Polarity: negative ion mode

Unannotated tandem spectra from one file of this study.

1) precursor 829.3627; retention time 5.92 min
277.215[5]
279.223[5]
474.234[5]
474.244[11]
474.262[13]
476.265[100]
742.469[5]

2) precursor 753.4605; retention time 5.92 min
199.163[2]
270.243[2]
407.220[2]
466.300[2]
476.266[2]
491.241[2]
709.414[2]
753.455[100]

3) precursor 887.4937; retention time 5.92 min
783.422[87]
786.519[100]
808.094[87]
824.420[100]
826.487[87]
843.462[100]

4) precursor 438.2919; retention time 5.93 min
78.958[10]
140.015[31]
196.032[5]
241.215[100]
377.241[18]

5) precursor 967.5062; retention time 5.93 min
450.244[9]
452.268[66]
468.326[4]
474.247[9]
476.269[32]
492.258[4]
949.518[4]
967.505[100]

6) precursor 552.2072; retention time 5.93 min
196.038[12]
218.920[5]
253.217[12]
255.230[7]
295.994[7]
405.280[5]
452.268[5]
466.327[100]
478.286[12]
516.190[7]

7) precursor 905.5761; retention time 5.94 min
255.226[3]
452.274[100]

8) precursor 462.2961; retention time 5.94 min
62.987[4]
135.979[9]
140.008[9]
265.208[4]
269.247[13]
405.274[100]

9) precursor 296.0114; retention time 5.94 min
61.991[40]
79.957[40]
98.031[17]
121.990[60]
124.012[40]
151.993[20]
178.014[20]
195.074[20]
233.994[40]
234.018[100]

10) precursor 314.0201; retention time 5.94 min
59.010[24]
71.014[21]
96.956[21]
106.978[24]
121.966[21]
123.996[24]
152.010[21]
206.019[21]
234.005[100]
254.211[50]

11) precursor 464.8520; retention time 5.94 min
59.012[6]
154.970[6]
196.031[7]
196.041[14]
255.223[7]
255.241[7]
267.230[55]
268.230[100]

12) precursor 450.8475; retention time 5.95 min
196.032[6]
253.215[30]
254.216[100]

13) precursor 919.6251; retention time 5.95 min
452.271[100]
466.327[21]

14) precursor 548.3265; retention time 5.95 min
78.958[4]
96.960[20]
249.181[4]
253.206[12]
253.214[16]
269.242[12]
405.290[4]
450.264[8]
466.342[100]
474.243[4]

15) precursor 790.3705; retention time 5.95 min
255.230[6]
452.271[100]
453.286[5]
716.529[4]

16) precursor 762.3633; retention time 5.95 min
255.226[9]
452.274[100]
453.271[6]
675.473[15]

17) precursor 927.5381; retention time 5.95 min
450.253[7]
452.277[82]
474.256[100]
476.278[9]
927.537[28]

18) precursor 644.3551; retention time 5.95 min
101.025[4]
191.016[4]
196.044[9]
452.256[9]
452.283[100]
466.318[4]
466.324[13]

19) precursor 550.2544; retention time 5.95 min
96.960[13]
140.020[7]
196.038[13]
236.032[7]
255.237[100]
452.283[24]
465.292[3]
468.342[13]
488.285[3]
488.323[97]

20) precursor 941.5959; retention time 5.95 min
452.277[20]
466.327[13]
474.256[100]
941.588[24]

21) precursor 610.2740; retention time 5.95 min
152.985[5]
196.030[5]
255.219[5]
294.006[5]
312.015[40]
452.256[5]
452.274[21]
490.196[5]
490.215[10]
550.245[100]

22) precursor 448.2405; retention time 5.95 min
192.006[10]
251.198[8]
255.235[100]
448.243[12]

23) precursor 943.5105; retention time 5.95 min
466.321[11]
476.278[100]

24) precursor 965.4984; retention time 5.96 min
450.247[12]
452.265[79]
466.327[60]
474.244[12]
474.256[60]
476.272[77]
951.529[24]
963.790[12]
965.507[100]

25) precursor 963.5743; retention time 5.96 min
448.837[3]
450.247[14]
466.297[3]
466.330[14]
474.250[17]
524.254[3]
679.373[3]
936.472[3]
949.487[7]
963.585[100]

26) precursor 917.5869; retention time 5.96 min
253.210[3]
450.244[27]
450.253[100]
452.271[23]
464.281[3]
466.318[18]

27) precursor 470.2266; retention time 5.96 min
135.977[5]
152.992[7]
277.210[100]
470.227[13]

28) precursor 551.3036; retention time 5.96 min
61.987[11]
61.991[17]
79.959[5]
96.959[17]
256.234[17]
450.277[11]
453.277[22]
466.340[100]
489.324[17]
551.303[43]

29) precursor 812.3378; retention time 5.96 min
277.204[6]
277.211[12]
474.262[100]
475.258[12]
725.441[6]
725.520[25]

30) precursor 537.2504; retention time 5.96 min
61.987[27]
196.041[14]
197.033[6]
236.027[6]
255.228[100]
277.220[32]
452.274[100]
474.259[27]
475.268[9]
537.257[29]
